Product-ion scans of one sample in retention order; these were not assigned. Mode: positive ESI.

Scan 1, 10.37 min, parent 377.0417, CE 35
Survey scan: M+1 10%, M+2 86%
Peak: 309.016 / 100, Peak: 308.136 / 35

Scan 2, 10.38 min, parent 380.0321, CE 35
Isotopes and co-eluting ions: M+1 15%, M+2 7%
Peak: 311.993 / 100, Peak: 311.389 / 9

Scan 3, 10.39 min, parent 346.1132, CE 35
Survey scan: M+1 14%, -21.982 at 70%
Peak: 154.147 / 100, Peak: 184.020 / 54, Peak: 137.157 / 33, Peak: 328.237 / 7

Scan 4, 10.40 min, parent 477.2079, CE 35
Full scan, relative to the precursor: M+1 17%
Peak: 162.149 / 100, Peak: 154.097 / 75, Peak: 144.136 / 6

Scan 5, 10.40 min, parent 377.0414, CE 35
Peak: 308.982 / 100, Peak: 307.994 / 30

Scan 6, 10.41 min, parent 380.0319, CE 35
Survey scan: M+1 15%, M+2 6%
Peak: 311.946 / 100

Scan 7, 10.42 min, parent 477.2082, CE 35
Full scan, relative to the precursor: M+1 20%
Peak: 162.083 / 100, Peak: 154.186 / 76, Peak: 137.092 / 26, Peak: 144.158 / 7

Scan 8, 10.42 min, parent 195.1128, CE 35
Peak: 138.135 / 100, Peak: 177.220 / 5

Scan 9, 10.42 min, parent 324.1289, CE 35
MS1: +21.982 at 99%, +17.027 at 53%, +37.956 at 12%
Peak: 268.198 / 100

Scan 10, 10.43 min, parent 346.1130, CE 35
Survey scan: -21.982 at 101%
Peak: 154.096 / 100, Peak: 184.034 / 84, Peak: 137.152 / 32, Peak: 328.217 / 6

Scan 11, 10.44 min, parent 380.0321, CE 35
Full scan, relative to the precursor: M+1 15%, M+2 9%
Peak: 311.943 / 100

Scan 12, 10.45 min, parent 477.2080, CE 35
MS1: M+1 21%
Peak: 162.047 / 100, Peak: 154.138 / 74, Peak: 137.150 / 27, Peak: 144.149 / 5

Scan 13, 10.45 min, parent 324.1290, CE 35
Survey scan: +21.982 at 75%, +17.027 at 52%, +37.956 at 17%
Peak: 268.156 / 100

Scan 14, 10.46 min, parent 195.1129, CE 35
Peak: 138.137 / 100, Peak: 177.072 / 5

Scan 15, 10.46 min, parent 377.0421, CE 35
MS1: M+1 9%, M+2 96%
Peak: 309.007 / 100, Peak: 308.145 / 37

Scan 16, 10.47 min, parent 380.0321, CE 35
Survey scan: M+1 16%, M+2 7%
Peak: 311.963 / 100

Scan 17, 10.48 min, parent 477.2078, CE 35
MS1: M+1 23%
Peak: 162.036 / 100, Peak: 154.144 / 72, Peak: 137.092 / 25

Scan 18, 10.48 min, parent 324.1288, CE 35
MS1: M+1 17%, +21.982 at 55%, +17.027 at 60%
Peak: 268.135 / 100

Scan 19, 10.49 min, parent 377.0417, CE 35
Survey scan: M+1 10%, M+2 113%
Peak: 308.953 / 100, Peak: 308.004 / 32

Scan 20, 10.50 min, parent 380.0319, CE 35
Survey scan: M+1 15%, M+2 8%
Peak: 311.930 / 100

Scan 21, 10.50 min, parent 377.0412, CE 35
Peak: 309.008 / 100, Peak: 308.023 / 30

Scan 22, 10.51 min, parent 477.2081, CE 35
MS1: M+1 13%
Peak: 162.077 / 100, Peak: 154.038 / 72, Peak: 137.124 / 24, Peak: 144.142 / 7, Peak: 323.879 / 4

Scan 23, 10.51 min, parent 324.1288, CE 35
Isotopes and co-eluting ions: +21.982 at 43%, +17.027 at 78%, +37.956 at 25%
Peak: 268.179 / 100

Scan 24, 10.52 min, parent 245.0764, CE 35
Peak: 113.107 / 100, Peak: 227.102 / 22, Peak: 169.939 / 16, Peak: 216.211 / 5, Peak: 199.006 / 4

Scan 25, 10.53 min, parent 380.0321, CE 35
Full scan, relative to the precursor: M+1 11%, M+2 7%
Peak: 311.939 / 100

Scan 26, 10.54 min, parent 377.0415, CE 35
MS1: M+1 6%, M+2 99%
Peak: 309.029 / 100, Peak: 308.043 / 31

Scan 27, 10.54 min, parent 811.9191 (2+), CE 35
Peak: 737.521 / 100, Peak: 736.768 / 62, Peak: 680.742 / 61, Peak: 789.014 / 27, Peak: 1166.528 / 20, Peak: 679.888 / 14, Peak: 723.383 / 13, Peak: 1165.566 / 13, Peak: 681.515 / 12, Peak: 728.638 / 12, Peak: 666.688 / 11, Peak: 794.135 / 11, Peak: 1066.539 / 10, Peak: 1223.476 / 9, Peak: 1164.520 / 7, Peak: 1067.512 / 7, Peak: 1222.470 / 6, Peak: 802.612 / 5, Peak: 1167.620 / 5, Peak: 722.547 / 5, Peak: 738.558 / 5

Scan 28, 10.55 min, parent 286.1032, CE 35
Peak: 241.975 / 100, Peak: 267.981 / 79, Peak: 223.968 / 57, Peak: 123.100 / 40, Peak: 124.091 / 40, Peak: 226.170 / 39, Peak: 197.168 / 36, Peak: 268.992 / 32, Peak: 240.072 / 29, Peak: 86.088 / 28, Peak: 248.034 / 27, Peak: 224.805 / 26, Peak: 195.925 / 26, Peak: 173.950 / 25, Peak: 157.083 / 25, Peak: 258.203 / 22, Peak: 245.727 / 17, Peak: 155.113 / 16, Peak: 270.204 / 15, Peak: 186.978 / 15, Peak: 211.113 / 15, Peak: 223.204 / 14

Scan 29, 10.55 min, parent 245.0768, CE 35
Peak: 113.048 / 100, Peak: 227.111 / 25, Peak: 170.019 / 15, Peak: 215.957 / 9, Peak: 199.075 / 7

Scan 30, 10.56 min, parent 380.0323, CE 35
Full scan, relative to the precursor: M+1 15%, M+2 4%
Peak: 311.907 / 100

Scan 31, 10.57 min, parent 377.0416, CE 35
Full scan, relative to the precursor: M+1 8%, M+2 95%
Peak: 308.971 / 100, Peak: 307.978 / 31

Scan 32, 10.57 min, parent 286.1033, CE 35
Peak: 267.949 / 100, Peak: 242.031 / 65, Peak: 225.284 / 41, Peak: 224.053 / 37, Peak: 174.060 / 37, Peak: 197.234 / 30, Peak: 155.196 / 25, Peak: 201.225 / 25, Peak: 171.074 / 23, Peak: 189.124 / 23, Peak: 240.240 / 22, Peak: 211.957 / 19, Peak: 226.039 / 17, Peak: 196.199 / 15, Peak: 175.115 / 15, Peak: 258.119 / 14, Peak: 147.144 / 14, Peak: 268.710 / 14, Peak: 161.174 / 13, Peak: 270.879 / 13, Peak: 230.048 / 13, Peak: 272.916 / 12

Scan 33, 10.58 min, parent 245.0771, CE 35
Peak: 113.044 / 100, Peak: 227.086 / 29, Peak: 169.999 / 20, Peak: 216.112 / 9, Peak: 199.139 / 7, Peak: 142.175 / 5, Peak: 236.125 / 4

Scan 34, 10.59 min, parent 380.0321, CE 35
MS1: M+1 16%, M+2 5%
Peak: 311.929 / 100

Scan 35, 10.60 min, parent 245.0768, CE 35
Peak: 113.042 / 100, Peak: 227.132 / 23, Peak: 169.958 / 15, Peak: 216.123 / 12, Peak: 142.143 / 5, Peak: 198.994 / 5, Peak: 130.113 / 4

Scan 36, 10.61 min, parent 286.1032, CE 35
Peak: 241.892 / 100, Peak: 268.198 / 73, Peak: 239.939 / 60, Peak: 243.189 / 40, Peak: 197.169 / 39, Peak: 124.133 / 37, Peak: 224.041 / 33, Peak: 225.100 / 30, Peak: 245.026 / 29, Peak: 169.015 / 28, Peak: 147.186 / 27, Peak: 174.032 / 21, Peak: 196.103 / 16, Peak: 189.004 / 14, Peak: 198.219 / 13, Peak: 267.278 / 11, Peak: 230.090 / 11, Peak: 206.008 / 11, Peak: 175.098 / 10, Peak: 86.089 / 10, Peak: 222.160 / 10, Peak: 170.142 / 10

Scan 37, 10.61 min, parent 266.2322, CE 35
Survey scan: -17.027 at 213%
Peak: 237.976 / 100, Peak: 201.927 / 68, Peak: 166.004 / 17, Peak: 167.184 / 8, Peak: 239.100 / 6, Peak: 248.053 / 6, Peak: 249.211 / 5, Peak: 174.055 / 5, Peak: 220.960 / 5, Peak: 195.199 / 5, Peak: 177.196 / 4, Peak: 225.022 / 4, Peak: 203.023 / 4

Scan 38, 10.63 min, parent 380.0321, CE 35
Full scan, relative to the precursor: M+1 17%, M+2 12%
Peak: 311.933 / 100

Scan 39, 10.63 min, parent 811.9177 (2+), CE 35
Peak: 737.126 / 100, Peak: 680.905 / 32, Peak: 737.964 / 23, Peak: 680.193 / 23, Peak: 788.816 / 17, Peak: 1166.532 / 12, Peak: 794.112 / 11, Peak: 723.495 / 10, Peak: 666.916 / 9, Peak: 1165.509 / 9, Peak: 789.462 / 7, Peak: 1066.487 / 6, Peak: 1223.527 / 5, Peak: 1067.499 / 5, Peak: 728.595 / 5, Peak: 666.166 / 4, Peak: 1065.481 / 4

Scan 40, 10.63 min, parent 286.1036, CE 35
Peak: 242.070 / 100, Peak: 268.106 / 82, Peak: 244.134 / 45, Peak: 225.072 / 41, Peak: 198.147 / 39, Peak: 146.982 / 35, Peak: 243.224 / 33, Peak: 258.097 / 29, Peak: 86.024 / 29, Peak: 123.132 / 28, Peak: 240.163 / 26, Peak: 169.131 / 25, Peak: 226.223 / 24, Peak: 213.225 / 23, Peak: 248.045 / 22, Peak: 174.089 / 20, Peak: 180.024 / 19, Peak: 277.150 / 17, Peak: 130.894 / 15, Peak: 211.267 / 15, Peak: 190.185 / 14, Peak: 224.103 / 14

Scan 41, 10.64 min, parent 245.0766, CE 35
Peak: 113.021 / 100, Peak: 227.139 / 29, Peak: 170.060 / 18, Peak: 216.070 / 12, Peak: 130.112 / 7, Peak: 199.010 / 5, Peak: 216.991 / 4, Peak: 235.946 / 4

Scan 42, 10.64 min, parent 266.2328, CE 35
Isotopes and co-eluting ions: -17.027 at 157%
Peak: 238.004 / 100, Peak: 202.064 / 44, Peak: 167.140 / 9, Peak: 220.238 / 8, Peak: 173.867 / 8, Peak: 251.052 / 8, Peak: 165.826 / 7, Peak: 249.154 / 5, Peak: 223.167 / 4

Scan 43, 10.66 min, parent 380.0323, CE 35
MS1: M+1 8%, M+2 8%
Peak: 311.958 / 100

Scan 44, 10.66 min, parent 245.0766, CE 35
Peak: 113.109 / 100, Peak: 227.040 / 18, Peak: 170.045 / 17, Peak: 215.993 / 9, Peak: 199.068 / 5

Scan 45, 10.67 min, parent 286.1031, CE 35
Peak: 242.062 / 100, Peak: 244.309 / 60, Peak: 124.144 / 57, Peak: 268.065 / 53, Peak: 175.002 / 45, Peak: 197.190 / 31, Peak: 267.231 / 24, Peak: 224.985 / 23, Peak: 224.116 / 21, Peak: 183.153 / 17, Peak: 212.115 / 17, Peak: 174.133 / 17, Peak: 240.023 / 15, Peak: 211.209 / 14, Peak: 271.057 / 14, Peak: 248.077 / 14, Peak: 147.185 / 14, Peak: 86.103 / 14, Peak: 241.183 / 13, Peak: 269.166 / 12, Peak: 161.991 / 12, Peak: 200.217 / 11

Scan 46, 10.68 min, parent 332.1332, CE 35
Peak: 314.111 / 100, Peak: 152.177 / 8, Peak: 170.172 / 8

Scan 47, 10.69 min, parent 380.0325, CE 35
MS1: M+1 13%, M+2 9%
Peak: 311.942 / 100

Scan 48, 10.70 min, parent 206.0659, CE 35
Peak: 188.049 / 100, Peak: 160.079 / 13, Peak: 102.064 / 6

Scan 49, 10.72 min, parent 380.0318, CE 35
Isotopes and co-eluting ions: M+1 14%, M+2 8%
Peak: 311.894 / 100

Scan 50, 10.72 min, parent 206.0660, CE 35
Peak: 188.029 / 100, Peak: 160.060 / 12, Peak: 102.039 / 7

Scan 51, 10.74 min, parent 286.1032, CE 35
Peak: 242.088 / 100, Peak: 267.958 / 66, Peak: 123.132 / 62, Peak: 243.244 / 51, Peak: 173.898 / 39, Peak: 124.027 / 37, Peak: 174.992 / 37, Peak: 197.187 / 34, Peak: 244.175 / 32, Peak: 198.179 / 32, Peak: 86.099 / 30, Peak: 269.095 / 22, Peak: 225.003 / 21, Peak: 258.314 / 20, Peak: 277.193 / 20, Peak: 227.017 / 20, Peak: 155.200 / 19, Peak: 189.108 / 17, Peak: 172.811 / 13, Peak: 226.129 / 11, Peak: 224.054 / 11, Peak: 241.132 / 10

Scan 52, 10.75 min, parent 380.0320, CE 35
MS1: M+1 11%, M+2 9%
Peak: 311.941 / 100

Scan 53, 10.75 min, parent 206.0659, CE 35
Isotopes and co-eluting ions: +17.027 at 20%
Peak: 188.024 / 100, Peak: 160.063 / 12, Peak: 102.104 / 7

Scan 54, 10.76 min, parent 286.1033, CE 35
Peak: 242.034 / 100, Peak: 123.053 / 37, Peak: 224.991 / 32, Peak: 226.065 / 28, Peak: 239.951 / 27, Peak: 155.198 / 26, Peak: 243.169 / 24, Peak: 267.944 / 22, Peak: 244.130 / 20, Peak: 223.944 / 20, Peak: 124.044 / 18, Peak: 173.939 / 17, Peak: 147.114 / 16, Peak: 223.113 / 14, Peak: 244.934 / 12, Peak: 86.086 / 10, Peak: 258.233 / 9, Peak: 174.965 / 7, Peak: 213.119 / 6, Peak: 250.980 / 6, Peak: 241.239 / 6, Peak: 183.177 / 6

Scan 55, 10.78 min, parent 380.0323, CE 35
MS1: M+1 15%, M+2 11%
Peak: 311.954 / 100

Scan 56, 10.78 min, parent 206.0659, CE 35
Peak: 188.097 / 100, Peak: 160.151 / 13, Peak: 102.163 / 6

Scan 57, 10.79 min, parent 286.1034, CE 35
Peak: 241.963 / 100, Peak: 267.978 / 89, Peak: 123.146 / 40, Peak: 244.183 / 34, Peak: 243.135 / 26, Peak: 174.077 / 24, Peak: 175.098 / 24, Peak: 197.185 / 23, Peak: 198.168 / 20, Peak: 169.141 / 20, Peak: 269.203 / 19, Peak: 155.121 / 19, Peak: 239.787 / 18, Peak: 224.070 / 17, Peak: 111.064 / 16, Peak: 124.074 / 14, Peak: 262.840 / 12, Peak: 223.110 / 12, Peak: 250.209 / 10, Peak: 170.035 / 10, Peak: 258.248 / 9, Peak: 245.028 / 9

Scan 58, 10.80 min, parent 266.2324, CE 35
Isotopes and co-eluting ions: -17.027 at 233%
Peak: 238.038 / 100, Peak: 202.016 / 58, Peak: 248.192 / 11, Peak: 166.107 / 8, Peak: 249.167 / 7, Peak: 195.192 / 7, Peak: 251.058 / 5, Peak: 174.096 / 4

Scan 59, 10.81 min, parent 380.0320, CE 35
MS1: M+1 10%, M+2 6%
Peak: 311.964 / 100

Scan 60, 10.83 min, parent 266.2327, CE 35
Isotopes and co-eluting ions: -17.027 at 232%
Peak: 238.040 / 100, Peak: 201.948 / 55, Peak: 166.008 / 15, Peak: 249.095 / 14, Peak: 239.063 / 11, Peak: 167.214 / 11, Peak: 248.066 / 9, Peak: 195.172 / 7, Peak: 173.998 / 7, Peak: 251.029 / 6, Peak: 223.024 / 5, Peak: 230.146 / 4

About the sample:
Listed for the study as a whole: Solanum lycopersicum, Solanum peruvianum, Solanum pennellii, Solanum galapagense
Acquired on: LTQ-FT (Thermo Fisher Scientific)
Run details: cultivar: LA3858; tissue: fruit; organism: Solanum peruvianum
Dataset: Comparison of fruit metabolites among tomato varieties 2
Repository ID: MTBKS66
